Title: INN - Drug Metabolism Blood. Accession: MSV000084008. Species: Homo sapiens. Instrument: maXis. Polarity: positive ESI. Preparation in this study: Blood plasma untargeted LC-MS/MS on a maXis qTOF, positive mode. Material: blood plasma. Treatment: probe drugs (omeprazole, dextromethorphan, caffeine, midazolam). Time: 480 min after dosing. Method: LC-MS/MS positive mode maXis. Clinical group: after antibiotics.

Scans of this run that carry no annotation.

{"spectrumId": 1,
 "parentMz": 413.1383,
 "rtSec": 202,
 "msms": [[142.940, 100], [143.936, 12], [144.936, 11], [201.159, 9], [226.090, 14], [253.194, 10], [263.120, 9], [272.216, 11], [273.227, 13], [321.126, 8], [331.056, 12], [356.265, 10], [375.121, 8], [394.290, 9]]}

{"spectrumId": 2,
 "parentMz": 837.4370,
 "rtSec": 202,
 "msms": [[83.022, 13], [164.925, 11], [185.104, 14], [187.144, 30], [215.135, 35], [227.916, 10], [228.136, 16], [254.163, 15], [328.215, 19], [330.174, 16], [343.210, 100], [344.214, 31], [418.212, 12], [533.234, 12], [656.502, 12], [678.807, 10], [692.947, 12], [739.374, 11], [779.388, 11], [794.998, 10], [795.216, 17], [834.786, 17]]}

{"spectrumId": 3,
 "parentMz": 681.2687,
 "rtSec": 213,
 "msms": [[224.878, 7], [225.110, 9], [231.070, 9], [286.130, 11], [299.140, 77], [299.184, 9], [300.145, 9], [301.150, 14], [334.110, 9], [349.262, 8], [363.096, 7], [377.100, 11], [412.153, 13], [429.164, 100], [430.175, 16], [431.150, 7], [531.212, 7], [594.187, 7], [632.235, 12], [649.255, 24], [677.850, 8], [679.336, 13]]}

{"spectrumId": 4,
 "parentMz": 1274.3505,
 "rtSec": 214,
 "msms": [[204.090, 94], [358.174, 100], [492.790, 58], [1153.273, 48], [1204.044, 54], [1214.593, 59], [1223.331, 64], [1229.805, 64], [1230.208, 46], [1242.068, 61], [1247.421, 63], [1260.185, 64], [1263.216, 69], [1264.081, 57], [1265.786, 51], [1266.304, 59], [1267.748, 51], [1268.026, 66], [1269.474, 86], [1270.358, 58], [1271.827, 55], [1274.348, 50]]}

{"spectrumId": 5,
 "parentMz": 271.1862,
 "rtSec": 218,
 "msms": [[136.995, 12], [213.006, 7], [254.254, 7], [255.221, 8], [271.184, 100]]}

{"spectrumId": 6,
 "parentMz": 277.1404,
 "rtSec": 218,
 "msms": [[107.086, 12], [169.110, 13], [201.004, 10], [202.964, 13], [248.962, 7], [271.007, 7], [277.140, 100]]}

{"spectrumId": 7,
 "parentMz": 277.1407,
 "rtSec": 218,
 "msms": [[99.986, 5], [166.870, 7], [188.975, 7], [194.855, 7], [217.118, 5], [229.993, 9], [230.961, 7], [251.951, 7], [260.885, 6], [277.140, 100]]}

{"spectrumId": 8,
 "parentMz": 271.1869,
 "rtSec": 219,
 "msms": [[136.850, 7], [144.994, 5], [174.093, 4], [226.191, 6], [247.068, 7], [251.192, 6], [255.162, 19], [256.119, 5], [257.963, 8], [259.061, 5], [268.082, 3], [271.190, 100]]}

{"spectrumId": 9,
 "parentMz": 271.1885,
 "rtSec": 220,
 "msms": [[88.074, 14], [111.116, 17], [160.005, 14], [254.252, 15], [255.156, 16], [256.259, 33], [271.185, 100]]}

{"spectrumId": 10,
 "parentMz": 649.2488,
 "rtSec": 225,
 "msms": [[172.041, 9], [174.091, 10], [218.084, 8], [225.095, 8], [299.138, 100], [300.149, 31], [301.124, 31], [304.921, 8], [326.124, 10], [406.341, 8], [408.013, 8], [428.147, 11], [470.181, 8], [496.247, 8], [500.257, 8], [529.224, 8], [536.999, 8], [600.290, 10], [601.111, 8], [617.220, 8], [646.004, 8], [649.248, 35]]}

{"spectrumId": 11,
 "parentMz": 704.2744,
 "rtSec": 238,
 "msms": [[129.101, 6], [184.071, 6], [211.138, 5], [257.129, 8], [271.143, 6], [273.115, 10], [280.856, 5], [299.108, 7], [299.142, 27], [354.915, 7], [376.105, 9], [390.027, 6], [406.123, 7], [407.145, 10], [418.146, 20], [568.882, 6], [572.984, 7], [586.030, 7], [622.031, 6], [625.234, 7], [644.013, 100], [645.016, 15]]}

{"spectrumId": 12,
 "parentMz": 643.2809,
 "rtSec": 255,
 "msms": [[220.934, 13], [265.008, 15], [283.001, 14], [284.021, 23], [309.174, 14], [340.294, 14], [373.308, 12], [385.280, 29], [393.090, 16], [455.184, 12], [461.190, 25], [463.153, 12], [500.999, 12], [510.955, 19], [522.046, 14], [522.263, 14], [523.921, 14], [548.219, 14], [572.211, 15], [579.232, 14], [640.418, 12], [643.280, 100]]}

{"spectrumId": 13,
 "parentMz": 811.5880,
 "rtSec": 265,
 "msms": [[156.986, 6], [184.072, 100], [185.075, 5], [187.079, 5], [194.934, 5], [429.252, 6], [459.217, 4], [502.273, 6], [518.248, 4], [526.326, 5], [571.346, 4], [583.743, 4], [634.509, 4], [701.657, 4], [708.622, 4], [713.707, 5], [750.951, 4], [763.886, 5], [777.187, 6], [787.110, 4], [795.975, 4], [809.487, 5]]}

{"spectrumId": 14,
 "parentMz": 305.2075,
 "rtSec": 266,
 "msms": [[137.006, 10], [189.888, 7], [246.870, 7], [247.102, 9], [305.211, 100]]}

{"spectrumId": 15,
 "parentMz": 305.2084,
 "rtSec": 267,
 "msms": [[184.886, 6], [220.909, 8], [237.150, 8], [261.932, 8], [264.870, 6], [279.119, 5], [280.920, 11], [305.205, 100]]}

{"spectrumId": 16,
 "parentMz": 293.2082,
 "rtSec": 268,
 "msms": [[84.087, 36], [180.113, 100], [188.007, 70], [197.996, 66], [213.885, 42], [227.097, 62], [237.153, 74], [248.925, 70], [254.964, 74], [291.233, 60]]}

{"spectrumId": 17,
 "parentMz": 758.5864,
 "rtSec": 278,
 "msms": [[115.962, 13], [176.990, 6], [184.073, 100], [185.072, 39], [206.968, 6], [229.089, 8], [319.228, 11], [359.118, 10], [428.205, 6], [520.737, 7], [521.081, 7], [530.985, 6], [562.783, 6], [632.746, 6], [656.788, 10], [690.117, 6], [697.129, 6], [709.245, 7], [727.069, 7], [752.688, 8], [754.573, 8], [758.586, 22]]}

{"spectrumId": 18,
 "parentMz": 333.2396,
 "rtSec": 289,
 "msms": [[145.038, 6], [149.141, 9], [184.891, 4], [219.213, 6], [250.885, 9], [287.193, 6], [295.180, 7], [300.144, 4], [302.121, 9], [314.290, 8], [331.259, 6], [333.239, 100]]}

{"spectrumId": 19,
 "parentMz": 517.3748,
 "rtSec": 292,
 "msms": [[80.946, 10], [190.907, 12], [213.157, 10], [219.209, 12], [239.050, 10], [257.931, 10], [321.080, 13], [323.256, 10], [327.270, 12], [337.197, 10], [379.291, 12], [393.319, 10], [407.348, 11], [421.174, 11], [451.245, 10], [472.362, 11], [474.191, 10], [486.022, 10], [501.307, 10], [514.325, 10], [515.344, 17], [517.372, 100]]}

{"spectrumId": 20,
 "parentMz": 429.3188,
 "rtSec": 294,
 "msms": [[128.955, 6], [157.008, 7], [209.035, 7], [209.116, 5], [242.866, 7], [251.165, 10], [293.242, 8], [311.297, 18], [316.199, 6], [331.786, 6], [334.836, 7], [337.833, 6], [341.253, 7], [343.229, 7], [361.231, 7], [368.154, 10], [384.822, 7], [391.319, 6], [392.307, 6], [409.282, 7], [411.280, 6], [429.319, 100]]}

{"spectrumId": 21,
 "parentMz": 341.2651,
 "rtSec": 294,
 "msms": [[82.943, 5], [149.092, 6], [151.147, 6], [240.234, 5], [280.180, 7], [280.238, 5], [289.174, 5], [299.250, 3], [302.805, 5], [323.283, 3], [339.198, 4], [341.266, 100]]}

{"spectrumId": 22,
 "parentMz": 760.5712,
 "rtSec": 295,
 "msms": [[133.928, 3], [140.066, 3], [184.073, 100], [185.076, 4], [211.993, 2], [264.267, 3], [302.107, 2], [395.322, 2], [409.139, 3], [459.243, 2], [501.105, 2], [504.977, 2], [511.136, 3], [519.335, 2], [546.311, 2], [635.330, 2], [698.485, 2], [715.009, 2], [757.543, 3], [757.626, 6], [758.558, 14], [758.648, 2]]}

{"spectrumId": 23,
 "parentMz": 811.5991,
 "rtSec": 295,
 "msms": [[91.067, 1], [184.073, 100], [185.078, 5], [320.254, 2], [401.798, 1], [421.241, 1], [513.284, 1], [529.321, 1], [543.986, 1], [627.525, 1], [639.279, 1], [799.900, 1], [809.553, 1], [811.606, 15]]}

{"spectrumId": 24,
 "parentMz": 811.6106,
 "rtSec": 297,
 "msms": [[132.899, 1], [184.074, 100], [185.075, 3], [477.853, 1], [522.121, 1], [524.365, 1], [549.279, 1], [558.042, 1], [695.789, 1], [757.195, 1], [808.578, 1], [811.606, 21]]}

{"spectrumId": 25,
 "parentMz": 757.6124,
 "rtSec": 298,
 "msms": [[169.068, 4], [184.073, 100], [185.078, 6], [186.086, 5], [198.865, 2], [302.025, 2], [316.096, 2], [346.983, 2], [360.746, 2], [366.128, 2], [419.122, 2], [426.226, 2], [442.212, 2], [468.117, 2], [477.106, 2], [515.698, 2], [535.221, 3], [666.248, 2], [696.509, 2], [715.301, 2], [736.951, 2], [754.571, 2]]}

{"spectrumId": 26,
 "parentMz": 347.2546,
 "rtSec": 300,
 "msms": [[77.006, 6], [82.948, 5], [95.057, 4], [113.963, 3], [130.977, 5], [131.049, 5], [149.977, 5], [183.102, 4], [197.079, 5], [221.945, 3], [232.135, 7], [232.905, 4], [242.843, 4], [302.013, 5], [313.248, 5], [347.257, 100]]}

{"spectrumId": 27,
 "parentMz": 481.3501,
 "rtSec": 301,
 "msms": [[135.043, 9], [181.077, 8], [200.027, 8], [204.185, 8], [227.050, 9], [281.060, 12], [289.217, 7], [291.237, 8], [292.238, 7], [321.248, 14], [339.247, 13], [359.290, 7], [372.722, 7], [403.371, 12], [424.211, 9], [447.353, 7], [449.384, 12], [464.341, 10], [478.367, 18], [479.242, 9], [479.323, 25], [481.357, 100]]}

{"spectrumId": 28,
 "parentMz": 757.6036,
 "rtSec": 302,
 "msms": [[148.142, 1], [167.027, 2], [170.196, 1], [184.030, 2], [184.072, 100], [184.887, 2], [185.053, 2], [185.076, 10], [186.080, 2], [337.158, 2], [475.056, 2], [531.326, 2], [573.493, 2], [574.661, 2], [578.492, 2], [618.219, 2], [648.999, 1], [663.259, 1], [672.083, 2], [714.937, 2], [749.364, 2], [754.629, 2]]}

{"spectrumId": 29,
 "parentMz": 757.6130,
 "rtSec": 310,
 "msms": [[184.073, 100], [185.076, 5], [264.270, 1], [424.772, 1], [757.613, 2]]}

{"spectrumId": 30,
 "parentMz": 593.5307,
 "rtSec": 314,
 "msms": [[157.070, 9], [163.145, 11], [184.071, 9], [184.893, 15], [187.076, 10], [247.212, 10], [251.155, 12], [279.222, 9], [293.202, 9], [310.244, 10], [323.249, 9], [331.297, 10], [398.489, 12], [399.346, 13], [409.127, 9], [548.492, 10], [555.382, 10], [575.530, 22], [576.532, 16], [577.426, 10], [591.424, 16], [593.532, 100]]}

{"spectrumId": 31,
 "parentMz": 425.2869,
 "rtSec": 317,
 "msms": [[141.047, 6], [149.129, 5], [161.132, 4], [168.941, 3], [189.137, 5], [264.987, 3], [316.127, 6], [335.302, 6], [360.776, 3], [383.350, 5], [384.183, 5], [387.328, 10], [405.337, 7], [425.286, 100]]}

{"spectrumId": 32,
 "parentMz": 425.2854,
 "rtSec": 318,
 "msms": [[98.073, 9], [109.062, 6], [110.106, 8], [127.074, 7], [133.102, 6], [161.066, 7], [163.015, 7], [163.145, 5], [189.006, 5], [257.189, 8], [291.284, 8], [294.044, 5], [311.292, 11], [315.152, 6], [330.832, 7], [343.191, 8], [351.777, 8], [387.336, 23], [405.149, 5], [405.325, 7], [423.224, 13], [425.284, 100]]}

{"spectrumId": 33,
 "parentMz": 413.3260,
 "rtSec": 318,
 "msms": [[107.080, 6], [121.083, 6], [131.045, 11], [184.072, 11], [185.155, 8], [353.307, 9], [357.184, 7], [364.715, 11], [387.176, 5], [393.206, 5], [399.288, 5], [399.355, 8], [411.376, 5], [413.322, 100]]}

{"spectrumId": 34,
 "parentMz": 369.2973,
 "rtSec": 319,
 "msms": [[85.074, 12], [101.055, 10], [230.060, 8], [237.998, 7], [266.998, 7], [324.319, 7], [325.324, 6], [335.757, 10], [369.295, 100]]}

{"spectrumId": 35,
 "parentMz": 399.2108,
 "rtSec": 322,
 "msms": [[100.073, 10], [115.964, 5], [121.093, 4], [128.964, 8], [143.081, 4], [146.026, 8], [156.136, 10], [175.144, 7], [246.925, 7], [277.192, 5], [337.213, 6], [339.215, 6], [352.947, 4], [356.100, 6], [379.360, 10], [381.312, 6], [383.334, 6], [399.212, 100]]}

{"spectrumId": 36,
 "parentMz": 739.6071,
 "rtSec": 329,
 "msms": [[99.046, 5], [182.072, 5], [184.073, 49], [240.090, 5], [256.082, 6], [364.935, 5], [380.454, 7], [381.299, 100], [382.305, 35], [395.173, 5], [433.020, 6], [437.210, 6], [462.321, 5], [463.215, 5], [463.282, 5], [473.117, 6], [547.529, 5], [619.441, 5], [676.424, 6], [736.580, 7], [736.603, 8], [737.456, 5]]}

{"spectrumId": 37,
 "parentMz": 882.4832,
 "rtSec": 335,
 "msms": [[271.701, 8], [283.020, 10], [284.003, 9], [286.993, 8], [293.131, 10], [305.980, 100], [306.979, 23], [336.167, 10], [339.247, 7], [381.300, 13], [424.709, 10], [516.158, 8], [519.446, 8], [560.489, 7], [578.518, 7], [624.496, 10], [625.518, 13], [729.293, 10], [828.600, 8], [843.568, 8], [880.359, 10], [880.627, 8]]}

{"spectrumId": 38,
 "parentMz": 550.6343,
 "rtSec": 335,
 "msms": [[109.103, 8], [184.888, 8], [185.009, 10], [189.171, 11], [241.190, 9], [251.201, 8], [255.109, 10], [263.229, 8], [281.964, 8], [298.341, 11], [306.687, 11], [327.309, 10], [360.200, 8], [395.183, 9], [419.353, 8], [476.217, 15], [488.961, 9], [489.318, 10], [491.483, 8], [498.471, 9], [515.368, 9], [550.629, 100]]}

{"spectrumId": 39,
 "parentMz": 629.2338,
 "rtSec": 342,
 "msms": [[184.065, 11], [185.011, 9], [217.106, 9], [237.106, 12], [263.119, 11], [323.146, 9], [331.100, 100], [343.102, 23], [344.125, 14], [359.258, 15], [371.096, 16], [378.197, 10], [391.296, 9], [397.010, 9], [472.117, 10], [505.382, 10], [513.337, 10], [532.481, 9], [579.007, 10], [591.512, 10], [627.414, 13], [629.229, 14]]}

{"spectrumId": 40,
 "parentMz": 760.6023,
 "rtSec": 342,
 "msms": [[184.073, 100], [185.075, 6], [186.077, 1], [758.566, 1]]}

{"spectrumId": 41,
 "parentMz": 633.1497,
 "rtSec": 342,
 "msms": [[201.021, 3], [223.066, 11], [224.066, 4], [225.973, 3], [268.991, 4], [274.088, 3], [287.010, 3], [287.126, 3], [301.055, 6], [331.084, 4], [337.219, 3], [343.011, 4], [355.065, 5], [356.064, 5], [357.069, 15], [372.109, 3], [373.102, 8], [375.079, 7], [394.183, 3], [455.339, 4], [631.411, 4], [633.154, 100]]}

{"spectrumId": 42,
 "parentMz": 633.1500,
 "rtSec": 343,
 "msms": [[208.041, 3], [240.093, 4], [267.006, 3], [268.989, 5], [287.010, 5], [302.070, 3], [313.196, 3], [332.108, 3], [335.215, 4], [355.069, 5], [356.049, 3], [357.066, 8], [358.065, 7], [372.104, 4], [373.108, 13], [374.098, 5], [415.216, 3], [447.116, 5], [477.305, 3], [630.255, 3], [631.477, 4], [633.150, 100]]}

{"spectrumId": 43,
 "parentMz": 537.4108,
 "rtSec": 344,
 "msms": [[111.114, 9], [133.100, 9], [135.124, 6], [197.189, 10], [217.190, 8], [223.170, 13], [242.016, 6], [251.105, 8], [281.299, 7], [283.250, 7], [322.281, 9], [339.178, 7], [339.251, 23], [340.253, 7], [363.182, 10], [391.244, 9], [421.381, 7], [493.437, 10], [534.433, 10], [535.368, 9], [535.400, 7], [537.408, 100]]}

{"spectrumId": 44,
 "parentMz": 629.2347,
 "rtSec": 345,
 "msms": [[223.071, 5], [239.070, 4], [271.108, 4], [300.119, 3], [321.199, 4], [331.101, 100], [332.103, 15], [343.102, 32], [344.109, 5], [367.163, 4], [372.103, 4], [373.221, 4], [430.080, 3], [439.180, 4], [498.285, 4], [517.266, 4], [581.249, 4], [585.250, 4], [615.441, 5], [625.586, 3], [627.430, 4], [629.239, 46]]}

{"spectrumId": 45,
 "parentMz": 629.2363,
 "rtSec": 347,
 "msms": [[141.023, 3], [207.031, 3], [264.283, 3], [296.288, 4], [299.112, 3], [309.120, 7], [331.102, 100], [332.107, 16], [343.103, 18], [344.101, 9], [355.077, 3], [362.168, 3], [371.103, 6], [405.247, 3], [553.311, 3], [570.720, 3], [575.539, 3], [586.358, 3], [588.375, 3], [613.431, 3], [625.360, 4], [629.239, 29]]}

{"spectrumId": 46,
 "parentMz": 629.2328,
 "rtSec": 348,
 "msms": [[121.013, 16], [201.151, 11], [223.064, 8], [271.144, 11], [282.078, 11], [283.101, 10], [288.966, 8], [299.141, 11], [316.220, 9], [331.101, 100], [332.103, 51], [343.102, 57], [349.118, 8], [365.205, 8], [373.123, 8], [381.863, 9], [473.428, 12], [565.465, 7], [626.545, 9], [627.238, 8], [627.278, 8], [629.235, 68]]}

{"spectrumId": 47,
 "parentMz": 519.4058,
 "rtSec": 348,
 "msms": [[97.103, 12], [104.005, 9], [133.104, 10], [137.133, 9], [147.114, 9], [239.161, 100], [240.161, 24], [296.343, 8], [311.297, 8], [323.797, 10], [339.937, 9], [342.782, 11], [353.307, 8], [363.157, 10], [457.417, 12], [462.312, 10], [469.410, 11], [493.834, 9], [504.405, 10], [505.432, 22], [517.424, 15], [519.406, 85]]}

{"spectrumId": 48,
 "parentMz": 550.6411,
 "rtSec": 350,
 "msms": [[123.113, 46], [147.080, 44], [169.086, 56], [179.138, 46], [199.771, 35], [218.136, 38], [239.050, 37], [265.031, 54], [298.350, 37], [339.931, 40], [359.288, 37], [364.090, 47], [369.074, 51], [387.312, 40], [407.143, 38], [429.161, 49], [447.387, 35], [450.378, 44], [505.456, 68], [515.267, 71], [517.475, 38], [547.444, 100]]}

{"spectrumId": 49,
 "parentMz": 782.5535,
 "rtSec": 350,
 "msms": [[86.096, 1], [124.999, 3], [146.981, 4], [184.073, 100], [185.075, 4], [524.370, 1], [577.524, 1], [599.500, 3], [723.494, 3], [724.501, 2], [782.563, 12]]}

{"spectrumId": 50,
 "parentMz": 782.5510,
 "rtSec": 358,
 "msms": [[86.095, 1], [146.982, 2], [184.073, 100], [185.077, 6], [577.517, 1], [599.497, 2], [600.497, 2], [723.489, 2]]}

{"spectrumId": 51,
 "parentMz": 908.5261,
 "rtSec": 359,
 "msms": [[184.072, 16], [217.079, 24], [247.093, 18], [302.987, 19], [305.984, 100], [306.984, 20], [319.086, 22], [322.797, 16], [411.173, 21], [412.769, 16], [447.161, 16], [469.841, 27], [623.503, 24], [663.434, 17], [680.571, 20], [704.954, 16], [726.997, 17], [782.565, 38], [808.563, 19], [864.953, 22], [905.515, 22], [906.525, 27]]}

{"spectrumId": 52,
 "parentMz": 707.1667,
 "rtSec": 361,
 "msms": [[223.059, 3], [242.083, 3], [268.994, 2], [281.054, 2], [284.931, 2], [297.078, 3], [356.070, 6], [357.068, 5], [358.067, 4], [369.793, 2], [371.099, 7], [372.100, 2], [373.103, 5], [405.296, 2], [429.097, 2], [431.093, 2], [445.109, 2], [447.119, 3], [476.660, 2], [667.671, 2], [705.555, 3], [707.169, 100]]}

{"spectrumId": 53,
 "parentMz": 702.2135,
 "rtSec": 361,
 "msms": [[221.087, 14], [223.065, 49], [225.045, 32], [239.097, 14], [248.983, 14], [266.993, 13], [281.051, 14], [285.012, 30], [297.078, 29], [299.063, 41], [355.071, 75], [356.072, 19], [357.066, 14], [365.273, 15], [371.106, 100], [372.103, 22], [373.088, 18], [429.091, 38], [430.087, 25], [445.118, 45], [446.116, 13], [447.107, 15]]}

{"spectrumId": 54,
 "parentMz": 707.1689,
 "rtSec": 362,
 "msms": [[207.033, 2], [223.070, 3], [224.069, 2], [266.988, 1], [281.049, 1], [297.083, 4], [299.059, 2], [356.072, 3], [357.060, 4], [359.041, 2], [361.029, 3], [371.104, 2], [373.098, 3], [374.096, 2], [375.101, 2], [429.085, 2], [431.087, 2], [445.113, 2], [446.122, 2], [447.117, 2], [448.128, 2], [707.168, 100]]}

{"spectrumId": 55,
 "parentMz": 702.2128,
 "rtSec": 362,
 "msms": [[184.072, 11], [223.062, 37], [281.051, 25], [285.014, 11], [297.084, 26], [298.088, 18], [299.083, 11], [341.020, 16], [355.070, 56], [356.067, 39], [359.022, 20], [371.103, 100], [372.095, 35], [373.093, 26], [429.096, 30], [430.089, 16], [431.110, 13], [432.084, 11], [445.123, 48], [446.119, 23], [447.122, 20], [559.508, 12]]}

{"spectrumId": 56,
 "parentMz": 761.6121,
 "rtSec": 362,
 "msms": [[184.073, 100], [185.077, 7]]}

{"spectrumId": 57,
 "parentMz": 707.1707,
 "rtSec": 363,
 "msms": [[216.929, 3], [223.064, 4], [224.068, 3], [286.004, 3], [339.186, 4], [342.018, 2], [356.063, 4], [357.071, 5], [369.833, 3], [372.093, 5], [373.092, 5], [429.090, 2], [430.093, 4], [442.339, 3], [445.127, 5], [446.095, 4], [447.119, 5], [630.378, 3], [650.503, 3], [663.467, 4], [693.501, 3], [707.167, 100]]}

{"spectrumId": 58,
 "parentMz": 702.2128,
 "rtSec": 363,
 "msms": [[223.033, 13], [223.065, 59], [224.136, 16], [225.041, 30], [267.000, 15], [281.048, 16], [299.065, 12], [300.079, 14], [355.074, 79], [357.071, 36], [359.031, 13], [371.100, 100], [372.106, 23], [373.093, 27], [386.339, 14], [429.087, 50], [431.094, 12], [445.118, 36], [446.124, 30], [534.412, 27], [555.004, 13], [560.522, 25]]}

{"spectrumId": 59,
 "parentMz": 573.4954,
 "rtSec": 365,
 "msms": [[133.098, 8], [184.890, 11], [190.914, 12], [208.032, 10], [209.226, 9], [307.194, 9], [311.027, 14], [347.986, 9], [354.862, 9], [387.066, 9], [398.350, 8], [406.373, 8], [429.304, 12], [439.737, 7], [473.434, 12], [482.203, 9], [490.271, 9], [499.511, 8], [535.480, 9], [559.475, 13], [571.405, 9], [573.498, 100]]}

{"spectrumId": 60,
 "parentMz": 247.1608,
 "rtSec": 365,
 "msms": [[80.937, 5], [107.968, 3], [124.086, 100], [125.087, 7], [148.087, 16], [189.005, 4], [189.113, 8], [230.135, 4]]}

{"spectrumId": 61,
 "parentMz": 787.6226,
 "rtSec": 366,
 "msms": [[184.073, 100], [185.075, 6], [784.573, 1]]}

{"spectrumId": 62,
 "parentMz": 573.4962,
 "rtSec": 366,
 "msms": [[80.949, 25], [149.021, 10], [184.885, 10], [205.065, 12], [243.856, 8], [265.255, 11], [289.129, 7], [313.214, 9], [320.857, 8], [363.800, 9], [387.357, 8], [403.755, 10], [471.715, 6], [489.508, 11], [523.450, 7], [524.444, 8], [533.494, 8], [535.398, 8], [558.464, 8], [570.449, 8], [571.431, 14], [573.495, 100]]}

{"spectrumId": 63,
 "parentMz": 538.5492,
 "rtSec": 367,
 "msms": [[190.895, 2], [254.246, 2], [261.146, 2], [262.035, 2], [272.919, 2], [281.294, 22], [282.223, 2], [282.279, 100], [283.283, 26], [283.811, 2], [297.304, 2], [299.307, 50], [300.254, 2], [300.310, 11], [309.323, 3], [324.928, 2], [327.334, 2], [336.927, 2], [366.982, 2], [535.436, 2], [536.334, 2], [538.543, 26]]}
